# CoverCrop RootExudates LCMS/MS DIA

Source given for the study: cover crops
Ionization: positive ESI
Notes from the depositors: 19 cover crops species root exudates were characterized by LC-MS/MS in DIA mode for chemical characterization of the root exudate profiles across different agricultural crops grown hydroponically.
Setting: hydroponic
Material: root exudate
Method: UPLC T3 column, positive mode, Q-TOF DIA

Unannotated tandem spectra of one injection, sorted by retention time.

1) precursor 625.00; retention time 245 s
91.0546;20
149.0238;19
200.0705;31
201.0485;18
207.0660;26
248.1646;40
271.0793;23
279.0954;18
287.0557;80
336.2256;94
531.1057;29
565.2833;100
566.2866;24
619.4142;28

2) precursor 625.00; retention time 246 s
91.0545;19
149.0241;15
200.0709;37
201.0483;15
207.0663;21
248.1649;38
271.0807;18
279.0954;16
287.0555;78
336.2256;50
531.1066;26
565.2832;100
566.2869;25
619.4131;16

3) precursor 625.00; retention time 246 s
91.0548;19
149.0236;16
200.0710;36
201.0479;13
207.0661;18
248.1647;26
271.0804;14
279.0937;13
287.0553;83
336.2260;22
531.1078;23
565.2834;100
566.2875;26
619.4146;14

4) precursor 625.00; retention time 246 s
84.9604;12
91.0545;18
149.0237;18
200.0709;27
201.0488;14
207.0660;18
248.1651;16
279.0947;12
287.0558;87
288.0595;14
531.1079;17
565.2837;100
566.2871;25
619.4151;23

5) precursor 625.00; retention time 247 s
91.0544;15
149.0241;18
200.0715;16
207.0657;15
279.0943;10
287.0557;84
288.0600;12
391.1938;14
494.2843;10
531.1066;12
551.2797;10
565.2840;100
566.2875;27
619.4146;29

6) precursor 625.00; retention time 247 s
84.9603;10
91.0543;12
115.0546;10
149.0235;17
201.0479;9
207.0660;15
287.0559;65
288.0599;9
391.1947;14
531.1085;14
551.2800;9
565.2832;100
566.2872;27
619.4152;24

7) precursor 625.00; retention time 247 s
91.0544;9
127.0430;7
149.0235;14
201.0479;7
207.0660;11
279.0952;8
287.0555;42
391.1931;9
420.1995;8
531.1070;11
551.2793;8
565.2831;100
566.2859;25
619.4136;13

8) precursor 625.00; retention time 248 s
91.0545;8
149.0237;12
207.0656;8
279.0936;6
287.0555;30
391.1931;6
475.3243;6
531.1071;7
551.2786;6
565.2831;100
566.2869;26
567.2874;6
579.2629;7
581.2576;6

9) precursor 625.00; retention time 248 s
91.0543;9
149.0236;15
201.0478;8
207.0658;10
279.0937;7
287.0559;33
291.0847;8
475.3264;8
551.2789;10
565.2829;100
566.2867;26
579.2618;9
581.2577;7
606.3861;7

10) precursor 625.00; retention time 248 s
91.0544;14
149.0238;27
201.0482;11
207.0657;16
279.0949;11
287.0557;56
291.0842;13
317.0661;10
475.3249;17
551.2800;24
565.2834;100
566.2874;24
579.2634;12
606.3837;12

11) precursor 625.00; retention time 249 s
84.9601;17
91.0544;24
149.0233;45
207.0658;25
219.0989;18
287.0559;100
291.0853;21
393.0647;20
475.3256;36
544.0891;17
551.2795;46
565.2830;77
566.2864;19
606.3839;19

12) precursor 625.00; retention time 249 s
84.9600;17
91.0542;25
149.0240;49
201.0483;17
207.0660;29
219.0989;18
271.0625;17
287.0555;100
291.0850;22
393.0647;21
475.3252;30
544.0891;20
551.2793;33
565.2825;30

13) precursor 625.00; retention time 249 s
91.0542;22
149.0235;51
207.0650;32
219.0979;17
279.0946;18
287.0555;100
291.0853;23
393.0646;18
459.2565;18
475.3258;20
525.2853;22
539.2672;18
544.0877;18
551.2800;19

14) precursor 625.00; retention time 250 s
84.9601;19
91.0546;24
149.0234;62
201.0470;19
207.0661;41
219.0977;19
287.0549;100
291.0849;29
420.1998;19
421.2050;19
459.2561;23
525.2872;88
526.2915;21
539.2662;33

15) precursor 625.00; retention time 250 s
77.0392;13
84.9603;23
86.0967;12
91.0546;16
112.1125;13
149.0240;37
207.0659;17
287.0562;37
291.0855;21
420.2003;12
459.2585;10
525.2898;100
526.2931;21
539.2688;19

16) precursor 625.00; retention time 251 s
133.0859;5
149.0237;21
201.0474;4
207.0654;9
287.0551;20
291.0845;11
391.1933;4
420.1991;8
459.2570;6
525.2880;100
526.2914;22
527.2932;4
539.2673;12
541.2620;7

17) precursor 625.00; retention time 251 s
133.0869;5
149.0235;15
207.0659;5
287.0555;12
291.0847;8
317.0666;3
391.1937;3
420.1991;5
459.2559;4
525.2881;100
526.2917;22
527.2941;4
539.2673;8
541.2614;7

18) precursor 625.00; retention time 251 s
133.0872;5
149.0239;11
207.0655;4
287.0555;10
291.0842;6
420.1998;5
459.2574;4
503.3063;3
525.2883;100
525.5201;3
526.2917;23
527.2947;4
539.2668;6
541.2619;7

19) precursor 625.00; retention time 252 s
133.0867;5
149.0237;6
207.0659;5
287.0554;11
377.2141;4
391.1941;4
420.1993;4
435.2202;3
459.2570;4
525.2881;100
526.2916;22
527.2936;5
539.2672;5
541.2622;7

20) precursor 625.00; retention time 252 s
133.0875;5
149.0236;5
207.0658;5
287.0554;14
377.2143;4
391.1945;4
420.1996;4
459.2572;4
525.2882;100
525.5201;3
526.2917;23
527.2935;5
539.2662;5
541.2618;7

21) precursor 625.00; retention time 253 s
133.0866;5
149.0232;4
207.0658;5
287.0556;12
377.2147;4
391.1945;4
420.1991;5
503.3065;3
525.2882;100
525.5200;4
526.2916;23
527.2935;5
539.2676;4
541.2617;8

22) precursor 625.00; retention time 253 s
133.0866;6
149.0236;4
207.0656;4
287.0553;9
377.2143;5
391.1940;4
420.1992;6
503.3062;5
525.2881;100
526.2922;20
527.2976;4
539.2677;4
541.2617;10
542.2628;4

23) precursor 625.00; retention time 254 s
149.0237;22
215.0532;13
287.0553;20
335.1108;17
362.1941;12
377.2149;16
391.1940;15
435.2201;8
525.2883;100
526.2917;22
539.2668;14
541.2634;8
609.3094;9
620.3993;10

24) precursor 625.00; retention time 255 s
121.0289;23
149.0236;83
207.0662;24
215.0533;45
287.0553;58
335.1105;53
362.1938;52
377.2147;48
391.1940;51
421.2403;29
525.2881;100
526.2906;22
609.3097;43
620.4006;29

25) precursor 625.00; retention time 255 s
121.0288;31
149.0237;100
207.0661;25
215.0536;39
287.0557;54
335.1105;44
362.1936;72
363.0681;25
377.2144;52
391.1942;38
421.2404;29
525.2882;23
609.3091;52
620.3992;25

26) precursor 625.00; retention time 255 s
121.0290;35
149.0235;100
204.9812;25
207.0657;23
215.0534;29
287.0553;65
335.1103;34
362.1938;88
363.0681;26
377.2145;51
391.1942;26
421.2400;19
609.3090;54
620.3984;24

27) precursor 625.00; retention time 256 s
121.0288;35
149.0237;100
204.9810;27
207.0661;21
215.0538;22
287.0554;79
335.1104;24
362.1940;79
363.0682;25
377.2145;34
391.1937;17
429.0497;15
609.3092;51
620.3995;26

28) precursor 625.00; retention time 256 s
121.0288;35
149.0237;100
204.9813;26
207.0658;21
215.0532;19
287.0557;78
335.1107;17
357.0185;15
362.1940;56
363.0683;23
377.2149;24
429.0499;16
609.3091;49
620.4000;31

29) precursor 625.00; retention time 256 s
121.0288;35
149.0236;100
204.9813;26
207.0655;20
215.0534;19
287.0555;62
335.1110;14
357.0189;16
362.1941;31
363.0684;22
377.2139;16
429.0498;18
609.3091;50
620.3997;35

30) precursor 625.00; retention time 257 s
121.0287;35
149.0236;100
204.9811;26
207.0657;21
215.0530;21
287.0553;42
357.0186;16
363.0686;22
365.1213;18
377.2140;16
429.0489;18
609.3090;58
610.3123;16
620.3988;38

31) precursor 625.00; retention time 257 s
121.0287;36
149.0236;100
204.9810;26
207.0656;19
215.0529;21
285.1309;17
287.0555;29
363.0688;23
365.1214;24
377.2148;21
429.0494;18
609.3091;71
610.3127;21
620.3993;37

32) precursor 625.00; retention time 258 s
121.0286;36
149.0235;100
204.9811;24
207.0654;20
215.0532;20
285.1303;22
287.0558;23
363.0684;28
365.1210;23
429.0494;19
475.3253;25
609.3090;76
610.3125;20
620.3991;28

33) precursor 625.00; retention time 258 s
121.0288;36
149.0236;100
204.9812;23
207.0658;20
215.0530;19
285.1304;21
287.0558;20
358.2593;26
363.0688;43
365.1212;23
429.0496;18
475.3259;37
609.3096;57
620.3997;26

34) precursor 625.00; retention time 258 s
121.0286;36
149.0237;100
184.1332;22
204.9811;22
207.0659;20
215.0535;16
285.1308;21
287.0557;19
358.2588;32
363.0687;54
365.1211;22
475.3254;51
609.3090;36
620.3990;31

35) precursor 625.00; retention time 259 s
121.0290;35
149.0238;100
184.1334;20
204.9814;21
207.0662;20
285.1309;30
287.0561;22
358.2596;32
363.0690;54
365.1216;26
475.3260;81
476.3291;21
609.3091;20
620.3999;45

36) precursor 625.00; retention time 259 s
121.0287;19
149.0237;56
207.0660;13
285.1303;29
287.0554;19
301.0962;17
358.2590;16
363.0690;25
365.1209;22
475.3254;100
476.3286;25
508.2987;12
620.3994;42
621.4016;12

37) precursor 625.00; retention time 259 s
121.0291;8
125.0965;7
149.0239;24
285.1300;23
287.0555;18
301.0962;14
335.1107;8
363.0683;8
365.1212;21
453.3436;9
475.3256;100
476.3286;25
620.3995;28
621.4030;9

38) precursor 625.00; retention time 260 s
125.0968;6
149.0239;14
248.1649;6
285.1304;20
287.0557;22
301.0961;12
335.1105;10
365.1212;33
453.3438;10
475.3255;100
476.3291;25
508.2994;6
620.3994;25
621.4023;8

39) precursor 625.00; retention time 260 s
149.0238;15
204.9814;9
285.1304;16
287.0555;29
301.0953;10
335.1106;14
365.1209;52
453.3430;9
475.3256;100
476.3286;25
508.2987;9
569.3137;19
620.3994;34
621.4025;11

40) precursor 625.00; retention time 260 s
149.0239;30
204.9812;24
285.1307;15
287.0558;40
335.1113;24
365.1214;80
366.1251;13
475.3260;100
476.3290;24
508.2997;23
569.3146;81
570.3181;20
620.4001;61
621.4028;20

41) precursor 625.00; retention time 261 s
149.0237;23
204.9812;19
287.0555;21
335.1108;13
363.0686;10
365.1212;32
475.3257;31
508.2988;23
569.3145;100
570.3176;24
583.2936;10
585.2870;10
620.3997;39
621.4030;13

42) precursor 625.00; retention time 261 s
149.0237;18
204.9813;16
287.0557;13
296.1472;9
311.1827;9
363.0691;11
365.1213;10
475.3257;8
508.2993;18
569.3145;100
570.3181;24
585.2894;10
620.3996;26
621.4019;8

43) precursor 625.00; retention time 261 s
149.0237;17
204.9810;14
287.0556;12
296.1473;10
311.1839;8
363.0686;13
429.0488;6
508.2990;14
569.3141;100
570.3176;25
583.2927;7
585.2881;10
620.3995;21
621.4014;6

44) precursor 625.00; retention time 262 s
149.0236;17
204.9812;15
287.0554;13
296.1475;11
311.1833;8
357.0193;6
363.0686;14
385.9715;7
429.0500;7
508.2994;10
569.3145;100
570.3174;25
585.2882;10
620.3994;19

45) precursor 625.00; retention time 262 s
149.0237;19
204.9811;15
287.0558;15
296.1475;11
311.1829;8
335.1106;7
357.0187;7
363.0687;14
385.9722;7
429.0494;8
569.3143;100
570.3177;26
585.2880;11
620.3992;18

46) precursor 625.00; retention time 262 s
149.0236;13
204.9809;11
287.0555;13
296.1469;8
335.1103;5
357.0191;6
363.0687;9
385.9717;6
429.0492;7
569.3141;100
570.3173;25
571.3204;6
585.2883;11
620.3986;11

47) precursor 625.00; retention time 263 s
133.0864;4
149.0240;9
184.1337;5
204.9813;7
287.0560;8
296.1485;6
335.1120;6
362.1951;4
363.0699;7
569.3161;100
570.3194;25
571.3217;6
585.2903;10
620.4000;5

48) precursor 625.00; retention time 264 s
149.0234;10
166.1226;9
184.1332;19
284.2224;9
287.0556;20
296.1483;7
362.1935;16
363.0688;14
569.3142;100
570.3173;25
583.2935;13
585.2887;9
615.1315;8
620.3985;12

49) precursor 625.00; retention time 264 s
149.0238;24
166.1229;31
184.1335;65
284.2226;32
287.0559;63
296.1476;17
311.1839;17
362.1941;41
363.0688;48
569.3147;100
570.3173;24
583.2932;18
615.1326;30
620.3994;24

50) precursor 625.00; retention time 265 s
149.0235;29
166.1226;49
184.1333;100
202.1436;17
284.2224;48
287.0552;76
296.1471;20
311.1832;16
341.1566;15
362.1937;54
363.0684;70
435.2201;16
569.3138;33
615.1318;33

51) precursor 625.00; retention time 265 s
149.0236;27
166.1229;47
184.1336;100
202.1444;18
207.0660;13
284.2227;48
287.0554;59
296.1480;21
311.1833;16
362.1939;53
363.0688;65
421.2398;15
435.2202;14
615.1319;25

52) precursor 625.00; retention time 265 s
149.0236;34
166.1228;48
184.1332;100
202.1442;18
284.2220;50
287.0552;63
296.1475;25
311.1829;26
362.1936;67
363.0684;76
421.2390;28
435.2195;22
449.3091;17
615.1306;20

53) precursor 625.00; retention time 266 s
149.0239;47
166.1227;47
184.1332;100
227.0601;38
284.2224;48
287.0556;79
296.1475;30
311.1830;68
362.1938;84
363.0685;87
420.1989;34
421.2398;75
435.2205;51
449.3091;54

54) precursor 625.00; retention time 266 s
149.0238;38
184.1329;49
207.0658;26
227.0600;39
273.1672;31
287.0552;60
311.1826;88
362.1935;50
363.0682;51
420.1988;68
421.2387;100
435.2200;79
449.3095;94
465.2672;31

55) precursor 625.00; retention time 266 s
115.0542;22
149.0236;28
207.0655;23
227.0604;27
273.1674;34
287.0555;50
311.1833;77
420.1994;94
421.2386;86
435.2202;90
449.3090;100
451.2512;26
465.2656;37
515.2466;46

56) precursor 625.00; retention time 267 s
112.1125;24
149.0235;22
172.0869;23
198.0670;22
207.0657;24
273.1678;29
287.0552;43
311.1832;65
420.1988;100
421.2371;76
435.2198;72
449.3093;71
465.2662;28
515.2456;73

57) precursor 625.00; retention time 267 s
112.1131;18
172.0878;25
198.0664;25
207.0661;17
243.0879;21
287.0554;34
311.1834;44
341.1573;15
420.1999;85
421.2382;72
435.2203;37
449.3087;26
515.2462;100
516.2493;23

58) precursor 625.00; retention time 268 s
149.0236;12
172.0870;17
198.0663;21
207.0657;15
243.0889;17
273.1674;13
287.0552;30
311.1830;34
420.1996;100
421.2374;56
435.2196;29
449.3083;17
515.2461;87
516.2495;21

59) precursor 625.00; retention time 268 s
149.0240;9
198.0666;10
207.0658;11
273.1670;14
287.0555;24
296.1472;11
311.1828;21
420.1993;100
421.2198;20
421.2401;23
435.2195;20
449.3091;15
515.2463;52
516.2499;12

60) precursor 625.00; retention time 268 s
149.0233;9
207.0649;11
273.1672;22
287.0552;28
296.1468;15
311.1833;18
335.1106;10
420.1992;100
421.1976;9
421.2188;19
421.2418;16
435.2189;19
449.3085;23
515.2454;30

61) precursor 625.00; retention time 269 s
127.0399;16
149.0234;13
207.0661;15
273.1679;48
287.0558;75
296.1474;29
311.1831;21
335.1112;19
420.1996;100
421.2183;17
421.2415;30
435.2198;29
449.3091;33
515.2460;19

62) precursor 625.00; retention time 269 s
112.1123;15
127.0402;22
273.1675;49
287.0555;100
288.0593;16
296.1472;32
311.1827;19
335.1107;24
420.1996;47
421.2387;51
435.2196;31
449.3087;21
451.1448;16
613.3400;31

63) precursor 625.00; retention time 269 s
112.1128;20
127.0404;23
149.0242;16
273.1679;56
287.0554;100
296.1472;31
311.1836;21
335.1105;31
420.2002;23
421.2404;69
435.2200;41
451.1440;17
613.3405;86
614.3443;24

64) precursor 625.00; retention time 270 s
112.1123;10
127.0403;10
149.0237;10
207.0661;10
273.1676;37
287.0556;44
296.1478;17
311.1830;12
335.1106;17
421.2406;47
422.2447;8
435.2202;27
613.3408;100
614.3442;27

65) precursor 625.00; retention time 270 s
133.0870;6
149.0238;8
185.0712;6
207.0657;7
273.1677;27
287.0555;18
296.1473;6
311.1831;8
335.1107;9
421.1108;7
421.2405;28
435.2199;17
613.3405;100
614.3445;29

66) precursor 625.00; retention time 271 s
133.0869;5
149.0236;7
185.0708;6
207.0651;6
273.1676;22
287.0559;9
311.1839;7
335.1106;8
421.1106;9
421.2402;21
435.2201;11
613.3403;100
614.3443;27
615.3463;6

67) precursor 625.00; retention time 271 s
133.0875;5
149.0239;7
185.0714;6
207.0659;6
273.1675;21
287.0558;7
311.1837;6
335.1107;7
421.1104;10
421.2402;18
435.2191;7
613.3402;100
614.3438;27
615.3462;6

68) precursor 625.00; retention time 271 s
133.0874;6
149.0239;6
185.0713;6
207.0659;5
273.1677;18
287.0558;5
311.1836;5
335.1110;7
421.1107;9
421.2401;10
591.3579;5
613.3405;100
614.3439;27
615.3459;6

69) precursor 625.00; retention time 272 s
133.0869;5
149.0235;4
185.0716;5
207.0659;3
273.1681;12
287.0557;3
335.1110;4
421.1113;7
421.2398;3
591.3597;5
613.3408;100
613.5914;4
614.3445;28
615.3459;7

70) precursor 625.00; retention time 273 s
133.0879;6
149.0236;9
185.0713;6
207.0661;7
273.1678;11
287.0557;5
311.1838;6
335.1115;8
421.1107;15
449.3102;6
591.3587;5
613.3406;100
614.3446;27
615.3462;7

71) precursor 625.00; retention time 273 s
149.0235;23
151.0393;11
205.0805;11
207.0660;16
273.1680;18
285.0764;11
287.0563;11
311.1832;12
335.1114;15
337.2091;9
421.1106;42
449.3093;16
613.3405;100
614.3438;26

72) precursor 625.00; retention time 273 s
149.0234;46
205.0802;23
207.0656;30
270.0527;22
273.1682;27
285.0766;28
287.0560;19
305.1001;19
311.1831;18
335.1116;21
337.2094;26
421.1109;100
449.3088;31
613.3401;59

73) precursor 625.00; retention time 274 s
149.0237;47
205.0799;17
207.0660;30
220.1700;17
270.0528;27
273.1674;25
285.0763;32
296.1473;22
305.0993;20
335.1111;16
337.2097;23
421.1105;100
422.1144;19
449.3100;35

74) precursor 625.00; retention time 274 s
84.9601;19
149.0239;51
207.0665;30
220.1705;15
270.0535;25
273.1686;26
285.0768;34
296.1483;29
305.1016;19
337.2106;15
421.1122;100
422.1164;18
441.2481;13
449.3112;41

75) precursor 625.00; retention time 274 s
149.0239;47
207.0661;29
228.0662;13
270.0530;26
273.1678;24
285.0764;34
296.1479;37
305.0999;18
363.0695;15
421.1109;100
422.1144;19
441.2462;14
449.3101;55
450.3132;12

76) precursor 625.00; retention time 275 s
149.0237;44
207.0660;27
228.0663;23
270.0529;22
273.1681;25
285.0764;29
287.0557;15
296.1474;58
305.1002;18
421.1110;100
422.1152;18
441.2467;19
449.3105;60
450.3136;13

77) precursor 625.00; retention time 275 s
149.0238;38
207.0659;27
228.0658;32
273.1677;20
285.0763;18
287.0552;19
296.1477;78
305.1000;15
421.1110;100
422.1148;17
441.2464;29
449.3098;45
465.2686;17
621.3842;17

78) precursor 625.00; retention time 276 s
149.0236;37
197.0427;17
207.0658;26
228.0666;36
287.0556;30
296.1471;78
421.1109;100
422.1143;19
441.2462;40
449.3094;23
465.2678;23
479.2457;20
566.2584;24
621.3835;17

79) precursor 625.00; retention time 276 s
149.0238;42
207.0660;26
214.0868;17
215.0533;16
228.0666;24
287.0559;39
296.1476;61
305.1003;16
421.1112;100
422.1146;18
441.2462;39
465.2680;31
479.2470;26
566.2587;31

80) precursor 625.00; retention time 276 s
149.0239;50
207.0662;26
214.0867;16
215.0537;17
287.0559;39
296.1473;42
305.1000;24
421.1111;100
422.1146;20
441.2463;27
465.2669;35
479.2466;27
566.2582;32
621.3840;15

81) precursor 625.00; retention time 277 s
149.0237;70
200.0708;23
207.0658;25
215.0527;16
287.0554;40
296.1474;34
305.1001;47
335.1095;15
421.1104;100
422.1140;18
465.2667;44
479.2459;31
566.2570;28
621.3828;19

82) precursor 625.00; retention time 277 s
149.0240;100
200.0715;31
207.0658;21
215.0533;15
287.0561;37
296.1477;29
305.1004;77
335.1102;17
421.1111;76
422.1144;14
465.2677;35
479.2473;35
566.2578;23
621.3837;22

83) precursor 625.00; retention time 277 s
121.0291;11
149.0239;100
200.0712;32
207.0661;15
287.0561;28
296.1480;19
305.1006;77
306.1043;11
335.1104;13
421.1109;42
465.2676;21
479.2469;31
566.2579;19
621.3840;18

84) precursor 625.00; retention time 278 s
121.0287;11
149.0236;100
200.0712;32
207.0656;12
287.0557;30
296.1476;11
305.1001;72
306.1036;11
421.1108;27
465.2675;15
479.2466;25
507.1436;10
566.2575;18
621.3837;13

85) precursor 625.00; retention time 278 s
121.0288;11
127.0407;9
149.0238;100
200.0712;31
207.0656;11
287.0558;44
305.1003;69
306.1041;10
421.1111;22
465.2674;17
479.2465;17
507.1433;13
566.2576;18
621.3830;10

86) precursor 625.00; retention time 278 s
121.0287;10
127.0408;9
149.0234;100
200.0710;28
207.0655;11
287.0553;49
305.1000;67
306.1041;10
421.1108;25
465.2666;19
479.2459;11
507.1436;10
566.2571;12
621.3827;9

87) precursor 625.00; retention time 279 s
121.0290;11
127.0406;7
149.0238;100
150.0273;8
200.0713;22
207.0657;10
287.0557;38
305.1004;66
306.1042;10
421.1111;25
465.2675;15
479.2463;7
566.2583;6
621.3835;8

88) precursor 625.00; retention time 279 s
121.0288;10
149.0237;100
150.0270;9
200.0710;18
207.0657;10
247.0579;4
287.0556;20
305.1003;58
306.1041;9
341.1574;5
421.1108;22
465.2673;11
479.2465;5
621.3843;8

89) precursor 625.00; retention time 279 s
121.0289;10
149.0237;100
149.1473;4
150.0271;9
200.0710;18
207.0658;10
247.0579;4
287.0558;9
305.1004;56
306.1038;9
341.1570;4
421.1111;18
465.2672;9
621.3836;6

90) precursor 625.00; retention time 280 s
121.0289;10
149.0238;100
149.1473;4
150.0271;9
200.0710;20
207.0657;10
247.0579;4
287.0561;5
305.1005;55
306.1038;9
421.1109;16
465.2672;10
479.2462;4
621.3833;5

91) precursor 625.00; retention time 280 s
121.0288;10
133.0862;6
149.0236;100
149.1473;4
150.0271;8
200.0710;20
207.0656;10
247.0578;5
305.1002;58
306.1037;9
421.1105;17
465.2668;17
479.2456;6
621.3829;5
